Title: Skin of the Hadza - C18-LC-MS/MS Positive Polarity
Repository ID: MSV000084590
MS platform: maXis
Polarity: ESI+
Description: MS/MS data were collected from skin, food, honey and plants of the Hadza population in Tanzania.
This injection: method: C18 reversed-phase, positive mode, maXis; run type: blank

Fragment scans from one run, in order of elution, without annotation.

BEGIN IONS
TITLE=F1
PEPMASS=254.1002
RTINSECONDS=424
87.043 241
99.113 159
109.102 294
115.968 352
171.894 198
172.098 704
192.157 183
194.077 222
200.126 193
206.984 183
224.148 232
228.873 179
238.123 174
254.098 999
END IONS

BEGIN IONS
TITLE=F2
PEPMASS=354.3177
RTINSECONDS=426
97.056 259
97.109 327
99.061 222
117.075 195
140.044 214
161.105 244
184.083 210
184.888 199
245.226 259
304.122 229
313.291 541
331.304 999
332.309 436
349.311 199
END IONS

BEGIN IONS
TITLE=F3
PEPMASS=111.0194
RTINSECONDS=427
79.016 348
88.003 999
88.023 706
97.028 541
98.016 467
111.021 247
END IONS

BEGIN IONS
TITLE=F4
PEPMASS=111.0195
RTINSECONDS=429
83.050 76
88.023 696
100.014 999
100.953 363
103.884 530
106.015 666
END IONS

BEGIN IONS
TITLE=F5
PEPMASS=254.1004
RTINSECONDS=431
133.973 195
172.094 999
173.134 320
186.109 165
196.074 170
214.130 230
222.206 200
226.216 235
238.157 215
252.082 200
254.102 564
END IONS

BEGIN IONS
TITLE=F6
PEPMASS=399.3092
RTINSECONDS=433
83.086 103
107.965 107
113.136 83
155.069 114
185.998 105
250.047 91
284.228 109
291.314 87
295.954 87
370.200 107
371.218 95
397.327 101
397.402 85
399.308 999
END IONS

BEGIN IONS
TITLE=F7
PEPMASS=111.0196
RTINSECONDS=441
97.024 165
98.924 248
100.016 999
101.047 60
104.037 488
106.015 481
108.944 120
END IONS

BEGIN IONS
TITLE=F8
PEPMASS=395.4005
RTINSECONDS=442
111.121 289
131.071 203
171.121 366
243.877 190
254.097 249
255.090 185
313.179 203
339.174 244
348.282 194
373.808 190
377.329 303
393.378 194
393.421 235
395.402 999
END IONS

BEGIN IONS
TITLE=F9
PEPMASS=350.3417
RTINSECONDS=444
89.067 178
95.084 170
97.107 178
135.119 275
191.097 226
219.178 170
221.143 247
250.091 150
267.088 174
270.151 384
322.354 235
334.278 186
348.219 186
350.342 999
END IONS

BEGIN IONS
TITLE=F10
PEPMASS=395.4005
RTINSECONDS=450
155.054 321
177.158 259
201.142 285
233.221 207
264.288 264
281.129 305
292.954 269
344.079 223
349.243 238
350.328 238
378.307 228
393.262 217
393.390 326
395.402 999
END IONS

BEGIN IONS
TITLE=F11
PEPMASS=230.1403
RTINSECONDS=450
150.969 122
151.823 38
157.103 275
169.075 519
172.095 397
188.089 252
189.118 267
196.982 137
204.114 534
211.124 313
230.139 999
END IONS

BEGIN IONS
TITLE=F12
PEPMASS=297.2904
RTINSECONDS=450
89.067 277
95.084 326
132.990 376
196.127 475
239.241 603
242.915 406
252.875 287
255.290 346
257.251 495
263.151 514
276.256 386
279.162 564
295.300 663
297.290 999
END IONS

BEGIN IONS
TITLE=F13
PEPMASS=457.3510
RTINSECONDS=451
215.996 193
255.995 118
258.179 150
302.000 125
308.171 197
321.865 165
339.225 125
340.343 190
346.314 175
366.011 190
389.322 158
414.258 150
437.919 158
457.349 999
END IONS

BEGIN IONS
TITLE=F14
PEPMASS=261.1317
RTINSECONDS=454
102.036 40
117.093 125
139.081 246
148.938 181
185.129 286
197.891 316
203.121 241
230.132 377
242.082 181
261.131 999
END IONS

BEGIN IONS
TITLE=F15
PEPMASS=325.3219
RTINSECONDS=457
98.095 462
141.169 434
156.172 434
177.115 631
206.087 443
212.110 669
253.239 424
256.018 565
268.272 405
280.303 999
285.242 490
285.276 490
286.279 650
287.161 603
END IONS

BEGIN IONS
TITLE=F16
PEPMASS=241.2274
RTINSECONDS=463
85.099 802
108.878 34
125.137 333
141.162 320
159.101 340
172.095 347
184.205 415
234.980 238
241.225 999
END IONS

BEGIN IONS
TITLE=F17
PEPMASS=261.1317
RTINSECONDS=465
160.115 195
188.087 448
188.106 272
199.045 331
206.005 32
219.129 279
220.104 331
225.144 272
232.203 32
245.151 208
245.217 97
261.132 999
END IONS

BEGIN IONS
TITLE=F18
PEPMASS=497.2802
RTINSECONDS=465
112.052 926
178.123 817
181.056 999
184.081 690
254.066 672
289.278 999
299.188 890
331.070 981
405.265 999
441.224 763
442.150 727
443.233 836
450.837 745
492.283 945
END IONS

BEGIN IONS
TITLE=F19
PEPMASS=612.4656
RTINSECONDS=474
107.969 348
167.045 297
177.145 380
228.089 406
229.115 419
295.780 342
332.262 290
381.148 387
407.152 303
432.988 335
471.315 329
501.479 309
597.384 297
612.470 999
END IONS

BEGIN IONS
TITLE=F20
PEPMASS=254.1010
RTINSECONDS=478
83.017 162
87.044 278
138.903 158
156.991 166
163.024 133
166.164 158
172.097 999
188.985 166
196.888 145
223.135 170
226.225 228
239.158 228
247.974 257
254.103 630
END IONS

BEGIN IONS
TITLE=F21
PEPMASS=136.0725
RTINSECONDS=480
95.060 107
136.072 999
END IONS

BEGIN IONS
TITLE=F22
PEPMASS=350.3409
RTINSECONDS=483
83.062 99
85.095 99
91.054 134
135.114 121
141.128 163
168.171 92
170.152 117
236.249 101
298.276 114
308.328 163
321.313 216
322.332 99
332.285 121
350.340 999
END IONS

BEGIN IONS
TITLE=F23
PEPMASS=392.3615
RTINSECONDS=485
107.069 451
116.056 318
149.023 437
172.095 400
172.118 459
253.077 355
331.184 437
346.284 407
349.363 496
350.385 392
351.253 896
353.278 429
375.332 414
392.363 999
END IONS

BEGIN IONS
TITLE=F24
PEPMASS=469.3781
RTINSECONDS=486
89.059 306
158.967 347
169.201 260
180.022 260
248.929 280
264.219 265
279.185 275
284.847 235
287.178 245
296.049 265
354.299 235
377.364 275
383.757 245
469.378 999
END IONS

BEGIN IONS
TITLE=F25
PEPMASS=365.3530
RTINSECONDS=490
101.068 912
169.129 694
176.032 694
183.210 811
194.163 753
240.217 999
241.226 796
254.877 709
283.038 753
293.257 694
302.805 637
320.867 796
324.359 593
365.355 637
END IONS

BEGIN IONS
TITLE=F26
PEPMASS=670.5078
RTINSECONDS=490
89.061 474
273.280 620
309.079 542
367.252 586
378.140 542
461.220 525
469.235 465
509.392 663
654.601 422
659.958 482
661.470 474
665.849 422
668.314 456
670.509 999
END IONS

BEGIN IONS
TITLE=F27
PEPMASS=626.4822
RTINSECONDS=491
113.134 219
133.085 459
177.111 254
314.816 223
315.282 214
328.162 290
354.910 223
381.274 250
408.311 241
409.360 299
465.393 232
497.008 214
623.249 366
626.491 999
END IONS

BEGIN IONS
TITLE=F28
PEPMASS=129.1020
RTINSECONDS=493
101.070 290
129.103 999
END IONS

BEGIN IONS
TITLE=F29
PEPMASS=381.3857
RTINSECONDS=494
112.077 355
212.000 343
230.140 325
267.877 290
303.380 390
331.977 544
333.809 313
337.327 384
337.688 290
338.341 999
345.316 325
350.277 402
379.382 331
381.384 940
END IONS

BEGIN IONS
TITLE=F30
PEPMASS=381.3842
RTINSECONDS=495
111.117 612
115.053 719
141.112 752
156.142 623
166.158 655
186.128 730
197.164 741
240.226 559
277.288 591
304.257 569
338.338 999
353.196 623
379.323 644
381.382 784
END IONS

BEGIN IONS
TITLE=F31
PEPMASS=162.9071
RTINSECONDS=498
110.054 644
114.953 677
117.960 983
117.980 644
144.084 999
END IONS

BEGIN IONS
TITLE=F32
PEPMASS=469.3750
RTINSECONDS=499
90.976 174
101.060 181
116.055 166
124.091 199
156.142 224
172.121 163
241.213 203
243.997 174
266.279 195
323.068 166
397.278 170
467.421 166
467.492 232
469.374 999
END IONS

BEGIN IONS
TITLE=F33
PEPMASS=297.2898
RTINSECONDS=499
90.980 433
93.066 556
117.064 509
124.125 575
135.116 424
137.135 424
161.133 745
184.890 999
189.173 481
195.192 462
212.063 443
252.877 490
255.283 433
256.918 688
END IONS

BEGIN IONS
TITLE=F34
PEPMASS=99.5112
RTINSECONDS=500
88.000 874
97.010 999
END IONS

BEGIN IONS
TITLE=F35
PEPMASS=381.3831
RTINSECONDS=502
112.114 270
166.120 256
180.139 251
210.211 204
228.115 303
232.211 204
333.282 232
335.296 260
338.342 999
362.201 223
365.379 308
378.237 260
379.370 365
381.386 417
END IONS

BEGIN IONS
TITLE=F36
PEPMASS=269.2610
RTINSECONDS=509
102.959 55
135.000 265
156.111 339
159.053 339
173.989 31
180.068 117
223.120 49
226.257 703
227.265 290
229.124 222
231.111 278
241.224 314
246.880 173
269.262 999
END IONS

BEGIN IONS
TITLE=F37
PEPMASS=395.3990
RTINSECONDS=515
135.000 468
149.029 780
155.122 645
165.024 520
205.191 500
254.096 489
344.292 500
352.322 520
365.083 812
377.359 614
392.040 520
393.307 760
393.385 999
393.416 697
END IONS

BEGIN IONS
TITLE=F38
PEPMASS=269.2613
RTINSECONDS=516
170.096 233
184.987 416
186.114 518
197.224 284
200.136 379
208.090 277
227.259 306
228.156 284
230.149 270
242.158 321
251.749 36
269.261 999
END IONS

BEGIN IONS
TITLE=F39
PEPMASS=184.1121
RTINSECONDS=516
98.918 340
115.963 369
116.971 333
117.982 470
125.029 434
126.072 282
127.972 442
135.988 297
140.997 709
143.087 333
143.967 420
161.970 348
162.972 304
184.110 999
END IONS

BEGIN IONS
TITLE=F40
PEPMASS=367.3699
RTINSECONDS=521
97.099 963
98.095 674
142.163 638
156.138 578
158.968 614
184.887 782
199.964 614
240.095 626
242.142 662
253.886 638
308.180 590
319.144 590
320.867 626
365.346 999
END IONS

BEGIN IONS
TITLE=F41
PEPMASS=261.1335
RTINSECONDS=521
132.958 15
158.963 119
163.142 44
167.071 46
175.116 148
219.121 93
220.105 154
221.893 148
222.776 73
245.131 84
261.132 999
END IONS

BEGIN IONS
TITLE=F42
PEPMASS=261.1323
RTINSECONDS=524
125.095 95
173.114 80
177.106 40
184.025 75
184.098 86
191.112 93
203.142 44
244.148 113
261.132 999
END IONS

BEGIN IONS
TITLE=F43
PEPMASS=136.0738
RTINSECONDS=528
93.957 232
109.075 327
116.964 295
117.958 346
136.078 999
END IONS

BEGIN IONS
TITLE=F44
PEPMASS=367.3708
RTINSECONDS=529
124.092 341
143.122 485
148.103 271
163.080 323
232.125 306
250.274 335
256.031 306
256.101 300
277.256 277
294.274 271
325.325 289
338.337 271
365.355 519
367.372 999
END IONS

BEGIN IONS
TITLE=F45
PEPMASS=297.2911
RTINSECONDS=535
90.974 137
98.983 134
116.088 142
125.131 150
127.028 150
163.009 183
167.052 134
184.888 147
207.122 132
235.105 147
252.244 147
254.287 150
254.982 160
297.292 999
END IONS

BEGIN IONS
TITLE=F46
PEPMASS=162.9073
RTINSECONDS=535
86.098 472
114.951 541
117.960 736
123.053 624
124.116 69
133.004 583
135.050 291
147.093 694
148.088 999
162.909 708
END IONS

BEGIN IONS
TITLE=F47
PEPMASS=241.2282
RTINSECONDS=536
90.978 304
95.084 328
148.088 230
157.158 186
181.072 118
184.891 201
199.084 309
215.962 264
241.229 999
END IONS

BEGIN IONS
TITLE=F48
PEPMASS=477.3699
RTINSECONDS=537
85.106 938
90.978 999
159.103 731
166.085 695
186.123 682
232.136 816
294.314 853
302.806 719
378.142 707
407.248 731
422.143 816
463.372 767
469.853 767
475.409 950
END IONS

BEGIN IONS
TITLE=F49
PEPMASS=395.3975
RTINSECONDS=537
109.100 544
158.012 524
158.961 593
175.152 514
191.186 703
200.951 524
213.209 623
218.150 554
226.949 564
262.114 534
316.075 683
365.848 554
393.213 831
393.379 999
END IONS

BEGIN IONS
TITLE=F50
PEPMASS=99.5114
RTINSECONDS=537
97.011 999
END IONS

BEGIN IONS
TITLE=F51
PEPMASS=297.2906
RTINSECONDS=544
97.102 248
158.965 328
173.137 248
182.060 291
184.889 264
199.179 243
209.112 217
239.087 217
252.876 571
254.173 211
263.232 307
266.198 285
267.244 211
297.289 999
END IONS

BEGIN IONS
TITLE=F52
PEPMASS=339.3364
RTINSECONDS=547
75.053 299
81.067 247
114.089 318
115.051 257
127.086 252
128.104 261
161.022 331
163.148 275
205.203 229
225.105 247
225.197 224
294.327 243
301.223 210
339.335 999
END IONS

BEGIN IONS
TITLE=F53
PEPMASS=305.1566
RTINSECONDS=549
133.070 99
175.126 125
180.056 73
184.891 76
189.154 71
206.121 110
219.181 71
220.065 76
244.140 76
261.249 99
264.259 86
283.062 63
298.905 106
305.158 999
END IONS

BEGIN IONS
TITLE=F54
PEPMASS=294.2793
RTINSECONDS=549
90.976 818
127.138 619
140.042 428
154.060 457
154.122 476
158.966 999
162.915 580
187.149 504
208.897 447
226.955 866
247.253 438
278.160 409
292.301 438
294.281 932
END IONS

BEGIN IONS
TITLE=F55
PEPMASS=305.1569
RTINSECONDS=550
80.952 94
117.970 116
160.110 108
176.090 105
187.152 101
201.086 70
218.919 114
251.073 90
251.117 72
278.010 77
282.895 79
303.136 114
303.186 123
305.159 999
END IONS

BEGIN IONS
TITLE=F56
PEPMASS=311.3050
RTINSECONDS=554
81.029 213
128.958 173
161.131 195
175.950 277
194.080 232
213.116 213
226.943 223
243.948 200
252.079 241
268.314 268
294.287 313
302.135 277
309.334 209
311.304 999
END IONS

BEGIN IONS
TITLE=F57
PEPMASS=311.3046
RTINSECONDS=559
107.966 450
123.115 197
136.071 209
143.117 217
153.163 303
184.887 319
205.004 213
226.960 340
242.924 307
243.940 213
246.095 258
255.185 225
309.294 340
311.308 999
END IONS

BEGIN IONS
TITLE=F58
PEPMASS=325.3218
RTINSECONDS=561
90.976 139
97.099 131
158.957 126
184.218 94
184.899 141
185.167 101
213.195 92
219.016 103
229.180 114
282.273 109
307.230 111
309.303 189
323.312 124
325.321 999
END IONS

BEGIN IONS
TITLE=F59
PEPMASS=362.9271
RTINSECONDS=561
90.977 558
158.964 377
170.098 271
195.101 250
204.136 260
223.755 223
226.951 999
238.919 213
295.099 207
324.206 271
331.246 324
335.147 207
361.154 744
361.272 319
END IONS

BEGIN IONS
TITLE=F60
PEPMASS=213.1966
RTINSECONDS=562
97.099 258
130.087 297
133.082 185
135.098 230
152.060 286
170.095 135
174.007 129
189.994 337
195.123 123
196.091 331
213.196 999
END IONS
